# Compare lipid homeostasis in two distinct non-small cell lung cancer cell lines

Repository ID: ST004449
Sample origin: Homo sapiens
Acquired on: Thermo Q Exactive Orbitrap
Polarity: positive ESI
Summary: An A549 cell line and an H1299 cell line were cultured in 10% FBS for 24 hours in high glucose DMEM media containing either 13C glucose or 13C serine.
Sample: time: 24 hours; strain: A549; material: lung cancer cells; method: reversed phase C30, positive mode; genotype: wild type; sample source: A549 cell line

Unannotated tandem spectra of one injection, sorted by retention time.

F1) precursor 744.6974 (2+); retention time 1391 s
peak_mz,RelativeIntensity
60.0809,18
105.0698,43
117.0695,10
131.0853,12
355.2998,13
384.3255,66
386.3414,100
401.3508,35
403.3676,24
667.6133,11

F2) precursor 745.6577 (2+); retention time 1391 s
peak_mz,RelativeIntensity
60.0809,15
105.0698,48
117.0694,16
131.0857,17
384.3261,100
385.3279,32
386.3410,39
387.3434,42
401.3524,66
665.6025,16

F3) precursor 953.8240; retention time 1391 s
peak_mz,RelativeIntensity
91.9908,100
95.0856,84
347.8322,62
415.9560,75
483.1387,79
580.0038,74
608.5505,70
675.0212,70
859.2889,72
890.1001,66

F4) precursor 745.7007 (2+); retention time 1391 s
peak_mz,RelativeIntensity
105.0698,35
131.0858,16
355.3001,17
384.3254,100
385.3282,28
386.3416,33
387.3453,44
401.3524,54
402.3532,20
665.5968,16

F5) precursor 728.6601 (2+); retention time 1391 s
peak_mz,RelativeIntensity
105.0698,41
117.0698,12
122.0964,4
131.0855,13
355.2983,11
382.3871,5
384.3258,100
386.3415,31
401.3515,40
665.5940,9

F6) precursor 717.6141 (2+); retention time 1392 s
peak_mz,RelativeIntensity
105.0698,100
122.0966,20
131.0853,20
382.3096,23
384.3253,81
385.3303,27
386.3402,31
387.3446,44
401.3525,36
417.3478,26

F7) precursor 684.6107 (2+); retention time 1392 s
peak_mz,RelativeIntensity
55.0181,50
100.1119,37
105.0697,64
143.0160,50
382.3868,49
383.3903,45
384.3253,77
385.3289,100
402.3546,33
648.6377,57

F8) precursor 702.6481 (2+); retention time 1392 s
peak_mz,RelativeIntensity
105.0698,38
117.0697,21
131.0853,23
356.3026,14
358.3108,16
384.3255,80
385.3286,100
401.3521,37
402.3556,45
666.6010,11

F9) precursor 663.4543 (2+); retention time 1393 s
peak_mz,RelativeIntensity
100.1121,29
117.1381,7
364.3572,14
381.3836,72
383.1413,23
439.2024,59
495.2654,100
551.3285,30
607.3894,8
645.6301,25

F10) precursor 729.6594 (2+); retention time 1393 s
peak_mz,RelativeIntensity
105.0698,64
117.0696,25
131.0854,29
145.1014,13
384.3257,100
385.3298,23
386.3407,45
401.3523,46
412.3566,75
429.3841,26

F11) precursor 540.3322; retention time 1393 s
peak_mz,RelativeIntensity
72.8920,85
119.9952,74
173.1785,83
209.2047,88
484.1442,100

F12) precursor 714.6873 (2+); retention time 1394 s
peak_mz,RelativeIntensity
105.0698,60
122.0963,7
131.0855,4
384.3264,9
385.3250,8
386.3411,100
401.3529,4
403.3683,17
414.3718,14
415.3765,18

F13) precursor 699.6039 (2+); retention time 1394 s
peak_mz,RelativeIntensity
105.0697,98
117.0697,20
122.0963,21
131.0852,27
382.3111,33
384.3250,100
399.3354,28
400.3582,23
401.3519,41
417.3451,23

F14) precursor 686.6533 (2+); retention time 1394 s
peak_mz,RelativeIntensity
105.0698,96
106.0732,16
117.0698,14
131.0856,16
384.3255,35
385.3290,50
386.3412,91
387.3445,100
402.3544,13
404.3709,14

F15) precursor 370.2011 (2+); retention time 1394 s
peak_mz,RelativeIntensity
70.0649,3
84.0808,9
86.0599,4
133.0648,3
198.1857,3
199.1887,5
325.3285,9
328.1543,10
352.1887,3
370.2006,100

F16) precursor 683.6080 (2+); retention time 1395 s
peak_mz,RelativeIntensity
100.1120,70
105.0697,32
131.0855,26
365.3603,22
381.3835,48
382.3865,92
383.3896,66
384.3256,100
401.3516,32
647.6351,96

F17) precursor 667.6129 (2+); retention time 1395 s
peak_mz,RelativeIntensity
100.1120,58
105.0698,99
381.3825,16
382.3868,38
383.3936,33
384.3257,44
384.4011,39
385.4058,25
386.3412,100
649.6522,47

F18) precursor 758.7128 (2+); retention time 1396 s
peak_mz,RelativeIntensity
74.0964,100
105.0698,44
117.0696,12
122.0965,11
131.0855,18
384.3261,65
386.3416,20
401.3520,34
414.3724,97
431.3990,22

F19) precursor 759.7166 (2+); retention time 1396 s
peak_mz,RelativeIntensity
59.0605,100
74.0964,54
105.0699,29
384.3239,23
385.3287,20
401.3518,12
402.3552,12
414.3718,19
415.3767,36
432.3993,10

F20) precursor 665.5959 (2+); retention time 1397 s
peak_mz,RelativeIntensity
83.0853,4
100.1120,100
117.1384,21
364.3566,21
366.3721,22
381.3833,98
383.3989,98
384.3233,5
647.6442,64

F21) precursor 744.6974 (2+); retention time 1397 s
peak_mz,RelativeIntensity
60.0809,16
105.0698,48
117.0699,9
131.0855,12
355.2990,10
384.3253,74
386.3415,100
401.3522,36
403.3682,24
667.6093,8

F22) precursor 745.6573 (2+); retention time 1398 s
peak_mz,RelativeIntensity
105.0698,51
131.0858,18
355.2989,14
384.3256,100
385.3285,36
386.3412,39
387.3448,45
401.3529,70
402.3539,17
665.5974,18

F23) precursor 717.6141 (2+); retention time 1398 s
peak_mz,RelativeIntensity
105.0698,100
131.0854,23
372.3251,30
382.3110,23
384.3252,83
385.3289,29
386.3419,31
387.3447,40
401.3529,38
417.3459,24

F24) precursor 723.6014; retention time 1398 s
peak_mz,RelativeIntensity
59.0494,2
59.0606,2
88.9426,2
204.0665,2
288.7641,2
484.1524,2
723.5998,100

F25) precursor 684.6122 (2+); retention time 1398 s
peak_mz,RelativeIntensity
100.1118,31
105.0698,58
117.0698,25
131.0859,28
382.3876,39
383.3902,45
384.3263,67
385.3290,100
402.3557,22
648.6369,54

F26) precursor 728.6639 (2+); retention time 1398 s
peak_mz,RelativeIntensity
105.0698,35
117.0698,11
122.0963,7
131.0852,17
355.2975,11
384.3252,100
384.3728,7
386.3401,31
401.3516,40
665.5887,9

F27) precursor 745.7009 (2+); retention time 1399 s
peak_mz,RelativeIntensity
105.0698,44
131.0854,18
355.2993,19
384.3257,100
385.3273,37
386.3409,43
387.3453,45
401.3525,54
402.3517,17
665.6002,17

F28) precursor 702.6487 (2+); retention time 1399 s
peak_mz,RelativeIntensity
105.0697,32
117.0698,19
131.0853,21
356.3016,15
358.3090,16
384.3255,79
385.3286,100
401.3518,36
402.3554,42
666.6005,13

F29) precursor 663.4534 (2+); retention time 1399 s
peak_mz,RelativeIntensity
57.0699,11
100.1119,36
364.3575,21
381.3830,67
383.1394,27
439.2021,55
495.2647,100
551.3264,41
607.3890,10
645.6259,25

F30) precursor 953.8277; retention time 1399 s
peak_mz,RelativeIntensity
67.0544,75
81.0698,100
83.0851,60
95.0854,95
97.1007,78
105.0697,64
109.1010,60
606.5460,96
654.5448,57
697.4639,64
